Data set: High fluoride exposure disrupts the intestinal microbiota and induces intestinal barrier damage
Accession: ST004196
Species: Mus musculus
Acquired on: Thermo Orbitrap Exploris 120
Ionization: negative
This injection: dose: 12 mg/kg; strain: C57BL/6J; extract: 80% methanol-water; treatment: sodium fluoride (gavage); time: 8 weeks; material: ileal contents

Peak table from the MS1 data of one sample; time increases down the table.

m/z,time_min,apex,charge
497.256,4.35,6.8e5,-
509.311,4.35,3.6e5,1
585.327,4.35,9.9e5,1
489.322,4.35,6.5e5,-
594.366,4.35,4.4e5,1
489.239,4.36,7.1e5,-
450.285,4.36,6.4e5,1
501.321,4.36,5.1e5,1
473.290,4.36,3.3e5,-
440.210,4.36,5.4e5,1
397.186,4.36,5.2e5,-
425.253,4.36,4.0e5,-
403.269,4.37,2.2e6,1
329.233,4.37,1.7e6,1
593.342,4.37,4.4e5,-
439.282,4.37,1.0e6,1
464.301,4.37,9.8e5,-
271.061,4.37,4.1e5,-
429.213,4.37,3.8e5,-
288.619,4.38,2.0e6,-
327.217,4.38,1.9e6,1
361.201,4.38,1.1e6,1
565.349,4.38,9.7e5,1
540.299,4.38,5.8e5,1
606.319,4.38,5.3e5,-
431.137,4.38,5.1e5,-
582.293,4.38,4.7e5,2
192.928,4.38,4.7e5,-
503.250,4.38,3.9e5,-
373.259,4.38,6.3e5,-
510.252,4.38,5.8e5,-
525.252,4.38,5.6e5,1
585.145,4.38,4.9e5,1
578.243,4.38,4.6e5,-
537.306,4.38,4.3e5,-
445.152,4.38,3.4e5,-
128.010,4.39,6.1e5,-
377.199,4.39,5.0e5,-
313.119,4.39,4.7e5,-
519.295,4.39,4.0e5,1
420.241,4.39,3.6e5,-
411.238,4.39,6.3e5,-
556.331,4.39,2.0e6,-
553.337,4.39,1.9e6,1
501.284,4.39,1.7e6,1
341.196,4.39,5.0e5,-
589.313,4.39,3.8e5,-
439.268,4.40,3.7e5,-
405.188,4.40,3.3e5,-
468.267,4.40,1.7e6,-
416.210,4.40,1.0e6,1
286.603,4.40,5.3e5,-
414.194,4.40,4.7e5,1
539.194,4.40,4.4e5,-
457.235,4.40,4.2e5,-
479.299,4.40,4.0e5,1
493.316,4.40,3.8e5,-
215.128,4.40,3.6e5,-
373.168,4.41,1.7e6,-
476.300,4.41,2.5e6,-
982.554,4.41,1.2e6,1
402.231,4.41,8.5e5,-
448.306,4.41,6.8e5,-
486.270,4.41,5.6e5,-
244.069,4.41,4.7e5,-
966.556,4.41,4.1e5,1
535.327,4.41,3.9e5,-
543.262,4.42,2.0e6,-
508.757,4.42,1.4e6,2
541.210,4.42,1.0e6,-
973.463,4.42,4.8e5,1
235.064,4.42,4.7e5,-
522.305,4.42,3.9e5,-
495.332,4.42,3.4e5,-
225.149,4.42,3.2e5,-
459.251,4.42,1.6e6,1
135.894,4.42,6.2e5,-
851.543,4.42,5.2e5,-
415.178,4.42,5.0e5,-
606.319,4.42,4.8e5,-
571.289,4.42,4.7e5,-
525.215,4.43,1.8e6,1
978.628,4.43,1.7e6,1
961.624,4.43,1.0e6,1
477.305,4.43,8.4e5,-
425.166,4.43,8.0e5,-
552.300,4.43,5.9e5,-
670.267,4.43,5.8e5,1
568.120,4.43,5.0e5,-
867.536,4.43,4.4e5,-
465.322,4.43,3.6e5,-
573.788,4.43,3.6e5,-
99.503,4.43,2.2e6,-
269.045,4.43,2.1e6,1
99.615,4.43,1.1e6,-
536.321,4.43,1.1e6,-
431.173,4.43,1.0e6,-
847.556,4.43,9.4e5,1
739.535,4.43,9.3e5,-
964.544,4.43,8.3e5,1
449.183,4.43,4.9e5,-
704.903,4.43,4.6e5,2
121.807,4.43,4.3e5,-
441.194,4.43,4.3e5,-
297.128,4.43,4.0e5,-
454.309,4.43,3.9e5,-
374.172,4.43,3.8e5,-
367.225,4.44,1.3e6,-
486.948,4.44,1.1e6,-
533.242,4.44,9.9e5,-
507.205,4.44,8.1e5,-
227.128,4.44,5.5e5,-
937.569,4.44,4.8e5,-
542.212,4.44,4.6e5,-
951.545,4.44,3.6e5,-
99.726,4.44,3.3e5,-
588.163,4.44,2.0e6,-
501.262,4.44,1.6e6,-
121.810,4.44,1.2e6,-
394.243,4.44,9.1e5,-
865.523,4.44,7.5e5,-
427.316,4.44,5.2e5,-
380.973,4.44,3.7e5,-
533.311,4.45,1.4e6,-
547.268,4.45,1.3e6,1
441.161,4.45,6.0e5,-
590.165,4.45,5.1e5,-
563.322,4.45,4.4e5,-
917.504,4.45,4.4e5,-
976.548,4.45,4.4e5,-
977.617,4.45,4.1e5,-
369.221,4.45,3.8e5,-
192.894,4.45,3.2e5,-
667.300,4.45,3.2e5,-
462.286,4.45,6.9e5,-
475.266,4.45,6.5e5,-
242.176,4.46,1.9e6,-
557.334,4.46,7.2e5,-
510.221,4.46,6.4e5,-
997.462,4.46,6.2e5,-
503.336,4.46,1.7e6,1
392.182,4.46,1.5e6,-
589.162,4.46,1.4e6,-
975.547,4.46,8.4e5,-
730.419,4.46,6.4e5,-
535.336,4.46,4.9e5,-
534.313,4.46,4.2e5,-
604.303,4.46,3.2e5,-
289.120,4.47,7.5e5,-
473.290,4.47,5.1e5,-
483.274,4.47,3.8e5,-
341.072,4.47,1.7e6,1
496.327,4.47,1.5e6,1
938.566,4.47,9.5e5,1
996.572,4.47,5.3e5,-
998.464,4.47,4.3e5,-
407.243,4.47,3.8e5,-
508.327,4.47,2.1e6,1
509.218,4.47,2.0e6,-
221.085,4.47,1.8e6,-
813.550,4.47,1.1e6,1
236.072,4.47,9.9e5,-
399.195,4.47,5.2e5,-
591.158,4.47,4.1e5,-
546.256,4.47,3.9e5,-
493.316,4.47,3.3e5,-
373.258,4.48,8.2e5,-
252.073,4.48,7.0e5,-
566.106,4.48,4.3e5,-
417.248,4.48,4.0e5,-
499.751,4.48,1.2e6,2
829.545,4.48,8.4e5,-
429.157,4.48,7.6e5,1
439.224,4.48,5.3e5,-
99.279,4.48,4.8e5,-
330.137,4.48,3.8e5,-
827.529,4.48,3.7e5,1
811.534,4.49,1.8e6,1
441.240,4.49,1.5e6,1
136.891,4.49,1.5e6,-
503.301,4.49,7.4e5,-
513.289,4.49,7.2e5,-
549.306,4.49,5.8e5,-
505.188,4.49,5.5e5,-
735.504,4.49,4.1e5,-
539.323,4.49,4.1e5,-
553.194,4.49,3.7e5,-
281.764,4.49,3.3e5,-
489.320,4.49,1.2e6,1
365.209,4.49,1.2e6,1
422.262,4.49,7.2e5,-
311.168,4.49,3.7e5,-
515.301,4.50,1.2e6,1
392.228,4.50,9.4e5,-
333.089,4.50,8.7e5,-
279.766,4.50,8.1e5,-
809.519,4.50,7.7e5,1
415.048,4.50,6.9e5,-
360.108,4.50,6.8e5,1
547.325,4.50,5.7e5,-
535.236,4.50,3.5e5,-
463.305,4.50,3.3e5,-
523.199,4.50,4.5e5,-
111.020,4.50,4.4e5,-
607.420,4.50,4.1e5,-
447.169,4.50,3.5e5,-
499.270,4.51,1.9e6,-
498.744,4.51,1.0e6,2
277.769,4.51,1.0e6,-
544.261,4.51,8.7e5,-
481.316,4.51,6.3e5,1
192.928,4.51,3.9e5,-
241.793,4.51,3.5e5,-
532.302,4.51,2.8e6,-
301.201,4.51,1.7e6,1
527.267,4.51,1.7e6,1
501.284,4.51,1.1e6,1
561.309,4.52,1.4e6,1
473.253,4.52,4.9e5,-
500.276,4.52,1.7e6,-
929.608,4.52,9.8e5,1
570.309,4.52,4.4e5,-
527.295,4.52,4.2e5,-
831.561,4.53,2.7e6,1
737.519,4.53,8.2e5,1
113.024,4.53,3.7e5,-
940.588,4.53,8.0e5,-
594.213,4.53,4.2e5,-
193.035,4.53,4.0e5,-
573.308,4.53,3.5e5,-
854.542,4.54,1.1e6,-
283.154,4.54,5.2e5,-
933.499,4.54,4.9e5,-
112.937,4.54,3.8e5,-
90.617,4.54,2.0e6,-
99.504,4.54,1.4e6,-
448.306,4.54,1.0e6,-
611.424,4.54,6.7e5,-
370.132,4.54,3.9e5,-
537.344,4.54,3.8e5,-
113.573,4.54,3.6e5,-
113.320,4.54,3.5e5,-
90.842,4.54,1.7e6,-
113.322,4.54,1.2e6,-
909.045,4.54,1.2e6,2
893.574,4.54,8.0e5,1
816.649,4.54,7.1e5,-
918.496,4.54,3.9e5,-
898.528,4.55,2.2e6,1
939.585,4.55,1.2e6,-
856.587,4.55,5.7e5,-
439.178,4.55,5.6e5,-
537.303,4.55,5.1e5,-
497.312,4.55,4.8e5,-
90.954,4.55,4.5e5,-
827.060,4.55,3.9e5,-
526.305,4.55,3.5e5,-
829.546,4.55,1.7e6,1
457.295,4.55,7.6e5,-
99.615,4.55,7.6e5,-
453.539,4.55,6.5e5,-
938.574,4.55,3.4e5,-
909.607,4.56,1.4e6,1
855.545,4.56,8.3e5,2
363.216,4.56,4.6e5,-
214.859,4.56,3.6e5,-
891.491,4.56,9.3e5,1
919.487,4.56,4.1e5,-
463.305,4.56,3.9e5,-
468.265,4.56,3.9e5,-
601.246,4.56,3.5e5,-
511.326,4.57,1.2e6,-
452.301,4.57,9.4e5,-
503.301,4.57,7.9e5,-
523.199,4.57,7.7e5,1
607.129,4.57,7.6e5,-
473.327,4.57,7.1e5,-
511.303,4.57,5.9e5,-
342.173,4.57,4.8e5,-
465.322,4.57,9.3e5,-
569.332,4.57,8.6e5,-
197.807,4.57,8.3e5,-
195.810,4.57,6.5e5,-
327.217,4.57,5.6e5,-
199.805,4.57,5.1e5,-
289.120,4.57,4.4e5,-
521.184,4.57,4.2e5,-
439.224,4.57,3.9e5,-
503.335,4.57,3.8e5,-
469.279,4.58,1.5e6,-
385.131,4.58,7.7e5,-
523.326,4.58,7.7e5,-
135.894,4.58,5.4e5,-
323.198,4.58,5.0e5,-
279.766,4.58,4.6e5,-
931.614,4.58,4.3e5,-
505.316,4.58,3.2e5,-
695.509,4.58,1.7e6,1
587.231,4.58,5.2e5,-
387.147,4.58,4.9e5,-
199.996,4.58,3.9e5,-
453.251,4.59,2.4e6,-
527.219,4.59,9.6e5,-
824.066,4.59,8.2e5,-
568.121,4.59,6.4e5,-
815.061,4.59,1.9e6,-
499.292,4.59,1.8e6,-
843.524,4.59,9.7e5,1
917.494,4.59,8.3e5,-
816.670,4.60,2.0e6,-
113.322,4.60,1.2e6,-
453.535,4.60,8.4e5,-
523.220,4.60,8.2e5,-
906.573,4.60,6.2e5,-
204.145,4.60,5.3e5,-
203.888,4.60,5.2e5,-
453.023,4.60,4.5e5,-
453.218,4.60,1.3e6,-
203.894,4.60,8.3e5,-
946.607,4.60,7.4e5,1
823.562,4.60,7.3e5,-
505.210,4.60,7.1e5,-
549.306,4.60,6.6e5,-
611.423,4.60,5.3e5,2
492.762,4.60,5.2e5,-
453.338,4.61,2.1e6,-
425.289,4.61,1.7e6,1
844.026,4.61,7.1e5,1
257.081,4.61,6.9e5,-
478.294,4.61,5.2e5,-
483.295,4.61,5.2e5,-
90.954,4.61,4.9e5,-
538.320,4.61,2.2e6,1
941.510,4.61,1.0e6,1
989.519,4.61,4.7e5,-
495.296,4.61,4.5e5,-
377.179,4.61,4.4e5,-
481.315,4.61,4.2e5,-
837.548,4.62,2.7e6,1
987.515,4.62,2.3e6,-
593.358,4.62,1.5e6,-
886.602,4.62,1.1e6,1
119.035,4.62,4.8e5,-
487.212,4.62,4.2e5,-
376.187,4.62,1.8e6,-
446.256,4.62,1.1e6,-
467.264,4.62,6.0e5,-
578.242,4.62,5.7e5,-
457.225,4.62,4.4e5,-
526.178,4.62,4.2e5,-
130.051,4.62,3.3e5,-
899.550,4.62,1.6e6,1
555.210,4.62,1.4e6,-
801.550,4.62,9.3e5,1
453.030,4.62,5.7e5,-
483.272,4.62,5.4e5,-
552.299,4.62,4.4e5,-
737.518,4.62,4.4e5,-
528.270,4.62,4.2e5,-
526.305,4.62,4.0e5,-
181.071,4.62,3.5e5,-
988.519,4.63,1.7e6,-
475.266,4.63,1.4e6,-
423.274,4.63,1.2e6,-
501.285,4.63,1.0e6,1
879.526,4.63,9.3e5,-
217.853,4.63,8.8e5,-
111.020,4.63,5.1e5,-
874.599,4.63,4.6e5,-
594.212,4.63,4.1e5,-
435.285,4.63,4.0e5,-
365.209,4.63,4.0e5,-
502.257,4.63,3.6e5,-
329.233,4.63,2.7e6,1
491.264,4.63,1.9e6,1
136.891,4.63,1.5e6,-
393.264,4.63,1.3e6,1
537.271,4.63,1.0e6,1
503.336,4.63,7.7e5,-
533.310,4.63,6.0e5,1
335.058,4.63,5.9e5,-
511.327,4.63,5.9e5,-
557.206,4.63,5.2e5,-
607.420,4.63,4.9e5,-
504.340,4.63,4.5e5,-
153.868,4.63,4.2e5,-
563.267,4.63,4.1e5,-
128.035,4.63,3.6e5,-
296.110,4.63,3.5e5,-
743.186,4.63,3.4e5,-
670.268,4.64,2.3e6,1
288.619,4.64,1.8e6,2
197.807,4.64,1.6e6,-
606.319,4.64,1.4e6,1
600.320,4.64,1.3e6,1
195.810,4.64,1.2e6,-
536.301,4.64,9.5e5,-
574.286,4.64,9.3e5,-
473.326,4.64,7.5e5,-
594.240,4.64,7.4e5,-
